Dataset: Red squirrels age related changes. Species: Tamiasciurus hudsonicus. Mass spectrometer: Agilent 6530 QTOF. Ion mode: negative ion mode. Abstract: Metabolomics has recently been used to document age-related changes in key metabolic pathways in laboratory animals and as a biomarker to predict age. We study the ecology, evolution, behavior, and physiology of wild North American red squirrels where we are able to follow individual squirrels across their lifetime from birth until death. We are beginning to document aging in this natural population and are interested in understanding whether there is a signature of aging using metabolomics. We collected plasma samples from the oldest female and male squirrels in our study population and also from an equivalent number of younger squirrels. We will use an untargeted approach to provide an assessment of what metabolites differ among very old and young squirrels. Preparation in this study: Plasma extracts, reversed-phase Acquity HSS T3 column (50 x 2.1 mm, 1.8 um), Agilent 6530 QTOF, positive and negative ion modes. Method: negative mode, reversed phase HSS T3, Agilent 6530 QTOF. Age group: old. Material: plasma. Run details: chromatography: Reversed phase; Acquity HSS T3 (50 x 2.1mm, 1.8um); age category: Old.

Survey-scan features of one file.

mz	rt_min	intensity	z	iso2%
299.225	22.64	6.0e3	-	-
784.585	22.64	4.8e3	1	-
760.588	22.64	3.3e3	-	-
987.672	22.64	1.9e3	1	-
542.339	22.64	1.1e4	1	-
464.313	22.64	7.5e3	-	-
593.275	22.64	6.3e3	1	-
337.155	22.64	5.5e3	-	-
599.507	22.64	5.3e3	1	13
620.358	22.64	5.1e3	-	-
585.491	22.64	4.8e3	1	-
372.118	22.64	3.9e3	-	-
426.171	22.64	3.7e3	-	-
642.377	22.64	3.2e3	1	-
369.296	22.64	3.1e3	-	-
331.227	22.64	2.3e3	-	-
401.149	22.64	2.2e3	-	-
463.327	22.64	1.7e3	-	-
924.670	22.65	6.4e3	-	-
461.326	22.65	4.8e3	-	-
134.893	22.65	4.0e3	-	-
365.246	22.65	2.4e3	-	-
675.412	22.66	8.9e3	1	-
704.341	22.66	3.1e3	1	-
489.357	22.66	2.5e3	-	-
373.311	22.67	6.6e3	1	-
640.294	22.67	5.1e3	1	-
824.580	22.67	4.4e3	1	25
633.490	22.67	4.3e3	-	-
401.290	22.67	3.9e3	-	-
655.313	22.67	2.9e3	-	-
500.226	22.67	2.7e3	-	-
967.003	22.67	2.0e3	-	-
301.217	22.68	1.2e4	1	-
647.507	22.68	4.3e3	1	-
285.243	22.68	2.3e3	-	-
519.226	22.68	2.0e3	-	-
355.285	22.69	6.2e3	1	-
450.303	22.69	3.6e3	-	-
136.973	22.69	3.6e3	-	-
377.181	22.69	2.8e3	-	-
508.341	22.69	8.7e3	1	8
605.442	22.69	3.4e3	1	-
587.505	22.70	4.3e3	1	-
287.223	22.70	4.0e3	-	-
435.315	22.70	3.5e3	-	-
291.233	22.71	1.2e4	1	-
309.205	22.71	3.1e3	-	-
414.174	22.71	2.1e3	-	-
659.508	22.73	1.0e4	1	-
734.423	22.73	7.9e3	1	-
677.455	22.73	7.1e3	-	-
427.160	22.73	5.5e3	1	-
714.401	22.73	4.9e3	-	-
655.468	22.73	4.0e3	-	-
476.188	22.73	3.9e3	-	-
993.645	22.73	3.4e3	-	-
548.299	22.73	2.7e3	-	-
626.324	22.73	2.7e3	1	-
477.190	22.73	2.2e3	-	-
299.260	22.74	1.1e4	-	-
690.399	22.74	1.0e4	-	-
710.421	22.74	9.9e3	1	-
943.640	22.74	7.8e3	-	-
944.645	22.74	7.5e3	1	48
403.157	22.74	6.1e3	1	-
283.246	22.74	5.8e3	-	-
967.636	22.74	5.4e3	-	-
969.643	22.74	5.0e3	-	-
352.285	22.74	3.3e3	-	-
550.354	22.74	2.6e3	-	-
724.405	22.74	2.4e3	-	-
692.407	22.74	2.1e3	-	-
956.686	22.74	2.0e3	-	-
490.165	22.74	1.8e3	-	-
919.634	22.74	9.8e3	-	-
870.583	22.74	8.1e3	1	20
545.384	22.74	4.5e3	1	-
426.308	22.74	4.2e3	-	-
685.405	22.74	3.4e3	-	-
439.205	22.74	2.9e3	-	-
519.402	22.74	2.9e3	-	-
697.442	22.74	2.8e3	-	-
354.301	22.74	2.3e3	-	-
493.379	22.74	2.3e3	-	-
931.672	22.74	1.8e3	-	-
920.648	22.75	1.0e4	1	41
466.166	22.75	8.7e3	1	-
673.444	22.75	5.5e3	-	-
467.350	22.75	5.5e3	1	-
465.348	22.75	5.2e3	-	-
407.316	22.75	4.4e3	-	-
179.056	22.75	4.2e3	-	-
405.299	22.75	3.3e3	-	-
587.429	22.75	3.1e3	-	-
479.337	22.75	3.0e3	-	-
907.673	22.75	2.8e3	-	-
323.176	22.75	2.6e3	-	-
384.315	22.75	2.5e3	-	-
623.449	22.75	2.5e3	-	-
